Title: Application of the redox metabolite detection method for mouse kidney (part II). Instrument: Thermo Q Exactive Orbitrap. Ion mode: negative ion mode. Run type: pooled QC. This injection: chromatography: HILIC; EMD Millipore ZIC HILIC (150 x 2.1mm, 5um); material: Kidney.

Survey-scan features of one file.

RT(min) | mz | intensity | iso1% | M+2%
6.58 | 76.970 | 5.6e5 | - | -
6.60 | 191.020 | 1.0e7 | 7 | -
6.63 | 94.981 | 8.1e6 | - | -
6.65 | 91.022 | 8.8e5 | - | -
6.65 | 75.009 | 5.6e5 | - | -
6.70 | 94.981 | 7.2e6 | - | -
6.70 | 163.061 | 9.1e5 | 8 | -
6.85 | 151.026 | 1.1e7 | 5 | -
6.87 | 135.971 | 6.0e5 | - | -
6.92 | 152.996 | 3.1e6 | - | -
7.10 | 116.072 | 1.5e6 | 6 | -
7.10 | 121.029 | 6.2e5 | - | -
7.12 | 94.981 | 7.2e6 | - | -
7.15 | 91.022 | 7.0e5 | - | -
7.17 | 447.017 | 4.2e6 | - | -
7.17 | 153.997 | 1.9e6 | 6 | -
7.17 | 229.959 | 6.6e5 | - | -
7.17 | 135.971 | 5.8e5 | - | -
7.22 | 448.021 | 7.4e5 | - | -
7.22 | 282.084 | 5.9e5 | - | -
7.25 | 784.154 | 1.0e6 | 35 | 8
7.27 | 391.571 | 9.9e5 | 32 | -
7.30 | 94.981 | 7.3e6 | - | -
7.30 | 441.056 | 7.4e5 | 37 | -
7.30 | 341.559 | 5.8e5 | 26 | -
7.32 | 105.019 | 3.1e6 | 4 | 1
7.32 | 206.031 | 1.2e6 | - | -
7.35 | 365.993 | 6.7e5 | 16 | 5
7.42 | 100.986 | 9.1e5 | - | -
7.42 | 355.074 | 7.1e5 | 13 | -
7.42 | 114.056 | 5.8e5 | - | -
7.50 | 94.981 | 6.9e6 | - | -
7.50 | 180.067 | 1.1e6 | 11 | -
7.50 | 121.029 | 6.2e5 | - | -
7.52 | 394.965 | 1.4e6 | 15 | 7
7.52 | 172.958 | 1.0e6 | - | -
7.52 | 100.986 | 9.8e5 | - | -
7.52 | 91.022 | 8.3e5 | - | -
7.55 | 130.015 | 1.1e6 | - | -
7.60 | 135.030 | 1.8e6 | - | -
7.60 | 103.004 | 1.0e6 | - | -
7.62 | 130.014 | 1.1e6 | - | -
7.65 | 270.946 | 9.3e5 | 8 | 91
7.70 | 135.030 | 2.4e6 | - | -
7.72 | 394.965 | 1.3e6 | 14 | 7
7.72 | 100.985 | 9.4e5 | - | -
7.77 | 173.009 | 2.8e6 | 8 | -
7.77 | 96.970 | 1.6e6 | - | -
7.80 | 226.996 | 6.0e6 | - | -
7.80 | 374.012 | 2.3e6 | - | -
7.82 | 167.021 | 3.1e6 | 7 | -
7.84 | 228.993 | 2.1e6 | - | -
7.85 | 100.986 | 9.8e5 | - | -
7.85 | 91.022 | 8.9e5 | - | -
7.85 | 394.965 | 8.8e5 | 15 | 8
7.87 | 355.052 | 1.9e6 | 12 | 3
7.87 | 331.053 | 1.8e6 | 13 | 2
7.90 | 163.025 | 2.4e7 | 6 | 1
7.90 | 103.004 | 4.1e6 | - | -
7.92 | 101.024 | 9.6e5 | - | -
7.94 | 307.048 | 1.7e6 | 10 | -
7.97 | 208.986 | 5.5e5 | - | -
7.99 | 96.970 | 3.0e6 | - | -
7.99 | 222.098 | 1.3e6 | 11 | -
8.02 | 98.967 | 1.3e6 | - | -
8.04 | 135.030 | 5.4e7 | 5 | 1
8.04 | 316.991 | 2.7e7 | 10 | 9
8.04 | 197.987 | 1.2e7 | 7 | 5
8.04 | 279.053 | 4.7e6 | 9 | -
8.04 | 165.040 | 4.1e6 | 5 | -
8.04 | 327.057 | 2.0e6 | 13 | 4
8.04 | 153.997 | 1.8e6 | 7 | -
8.04 | 338.973 | 1.4e6 | - | -
8.04 | 278.056 | 1.2e6 | - | -
8.04 | 309.046 | 9.1e5 | - | -
8.04 | 121.029 | 7.8e5 | - | -
8.07 | 106.996 | 1.0e6 | - | -
8.07 | 394.965 | 1.0e6 | 23 | 12
8.07 | 335.042 | 6.4e5 | 13 | -
8.09 | 184.961 | 7.3e5 | - | -
8.09 | 115.076 | 7.3e5 | - | -
8.12 | 94.981 | 6.9e6 | - | -
8.12 | 281.051 | 1.7e6 | - | -
8.12 | 245.043 | 1.2e6 | - | -
8.19 | 145.014 | 2.1e7 | 5 | 1
8.22 | 572.081 | 1.1e6 | 18 | -
8.29 | 190.036 | 2.0e6 | - | -
8.31 | 394.965 | 9.5e6 | 16 | 8
8.32 | 257.981 | 1.1e6 | - | -
8.37 | 203.054 | 6.1e5 | 7 | -
8.39 | 181.072 | 7.6e6 | 7 | 1
8.39 | 174.041 | 9.3e5 | 8 | -
8.39 | 142.999 | 5.7e5 | - | -
8.42 | 394.965 | 5.8e6 | 15 | 8
8.42 | 257.981 | 7.7e5 | - | -
8.42 | 91.022 | 7.7e5 | - | -
8.47 | 394.965 | 1.2e6 | - | -
8.47 | 100.986 | 8.8e5 | - | -
8.47 | 142.999 | 6.4e5 | - | -
8.49 | 129.019 | 4.5e6 | - | -
8.52 | 254.015 | 1.1e6 | 7 | -
8.52 | 111.009 | 8.4e5 | - | -
8.52 | 239.115 | 6.4e5 | 12 | -
8.57 | 129.019 | 4.9e6 | - | -
8.59 | 142.999 | 8.6e5 | - | -
8.61 | 139.985 | 3.7e6 | - | -
8.61 | 89.024 | 1.4e6 | - | -
8.61 | 347.026 | 1.2e6 | - | -
8.64 | 112.988 | 6.1e5 | - | -
8.66 | 353.073 | 6.0e5 | - | -
8.66 | 195.051 | 6.7e6 | 6 | 1
8.66 | 101.024 | 9.6e5 | - | -
8.66 | 142.999 | 9.0e5 | - | -
8.66 | 100.986 | 8.9e5 | - | -
8.66 | 394.965 | 7.7e5 | - | -
8.66 | 113.024 | 7.1e5 | - | -
8.69 | 118.051 | 7.5e5 | - | -
8.71 | 165.040 | 4.9e6 | 5 | 1
8.71 | 394.965 | 3.2e6 | 16 | 6
8.71 | 179.056 | 1.3e6 | 10 | -
8.71 | 353.054 | 5.8e5 | 11 | -
8.74 | 129.019 | 4.9e6 | - | -
8.74 | 383.047 | 1.4e6 | 16 | 5
8.74 | 101.024 | 1.2e6 | - | -
8.76 | 154.062 | 2.0e6 | 7 | -
8.76 | 664.119 | 8.7e5 | 32 | 8
8.79 | 331.072 | 6.0e6 | - | -
8.79 | 89.024 | 1.6e6 | - | -
8.81 | 363.074 | 7.3e5 | 14 | -
8.86 | 119.035 | 8.6e5 | - | -
8.86 | 294.029 | 7.4e5 | 17 | 2
8.89 | 368.055 | 1.1e6 | - | -
8.91 | 124.007 | 1.1e7 | - | -
8.91 | 111.009 | 9.7e5 | - | -
8.91 | 332.075 | 7.8e5 | - | -
8.93 | 367.052 | 7.6e6 | - | -
8.93 | 129.019 | 4.6e6 | - | -
8.93 | 175.016 | 2.5e6 | - | -
8.93 | 130.062 | 1.6e6 | - | -
8.93 | 175.013 | 8.6e5 | - | -
8.93 | 470.061 | 5.5e5 | - | -
8.96 | 256.095 | 5.0e6 | 10 | -
8.96 | 319.099 | 3.5e6 | - | -
8.96 | 88.040 | 2.3e6 | - | -
8.96 | 165.019 | 1.2e6 | - | -
8.96 | 209.030 | 9.0e5 | - | -
8.96 | 125.018 | 8.9e5 | - | -
8.96 | 387.165 | 7.8e5 | 4 | -
8.96 | 428.109 | 6.6e5 | - | -
8.98 | 197.022 | 4.1e6 | - | -
8.98 | 175.017 | 3.6e6 | - | -
8.98 | 175.032 | 3.2e6 | - | -
8.98 | 433.131 | 1.2e6 | - | -
8.98 | 242.080 | 7.5e5 | - | -
9.01 | 318.096 | 3.6e7 | - | -
9.01 | 171.006 | 2.5e7 | 4 | -
9.01 | 320.100 | 8.8e5 | 19 | -
9.01 | 85.029 | 7.9e5 | - | -
9.03 | 432.128 | 8.0e6 | - | -
9.03 | 113.024 | 1.4e6 | - | -
9.03 | 608.160 | 1.0e6 | 27 | -
9.03 | 603.159 | 6.5e5 | - | -
9.03 | 76.970 | 6.4e5 | - | -
9.03 | 125.001 | 5.6e5 | - | -
9.06 | 197.007 | 1.3e6 | - | -
9.08 | 175.025 | 6.9e8 | 7 | 1
9.08 | 351.057 | 3.8e7 | 13 | 4
9.08 | 346.056 | 3.5e7 | 10 | 2
9.08 | 115.004 | 9.3e6 | 6 | -
9.08 | 522.088 | 5.2e6 | 17 | -
9.08 | 381.110 | 4.2e6 | 12 | -
9.08 | 471.070 | 2.7e6 | 13 | 5
9.08 | 87.009 | 2.1e6 | - | -
9.08 | 360.046 | 1.6e6 | - | -
9.08 | 557.143 | 1.3e6 | - | -
9.08 | 385.063 | 1.2e6 | - | -
9.08 | 71.014 | 1.2e6 | - | -
9.08 | 373.039 | 1.1e6 | - | -
9.08 | 226.048 | 8.5e5 | - | -
9.10 | 362.037 | 2.2e6 | 16 | -
9.10 | 174.017 | 7.1e6 | - | -
9.10 | 365.036 | 7.2e5 | - | -
9.10 | 201.021 | 6.6e5 | - | -
9.10 | 350.049 | 6.2e5 | - | -
9.12 | 300.039 | 1.4e7 | 9 | 4
9.13 | 186.004 | 3.5e6 | - | -
9.13 | 322.021 | 1.0e6 | - | -
9.13 | 99.009 | 6.0e5 | - | -
9.15 | 124.007 | 7.2e7 | 2 | 4
9.15 | 359.043 | 1.2e7 | - | -
9.15 | 145.062 | 4.6e6 | - | -
9.15 | 175.017 | 3.4e6 | - | -
9.15 | 358.046 | 3.2e6 | - | -
9.15 | 375.038 | 6.7e5 | - | -
9.17 | 249.022 | 2.6e6 | - | -
9.18 | 114.020 | 6.2e5 | - | -
9.25 | 271.004 | 1.3e6 | 4 | 12
9.27 | 145.062 | 6.6e6 | 6 | -
9.27 | 540.053 | 2.8e6 | 19 | 5
9.27 | 787.121 | 5.6e5 | 30 | -
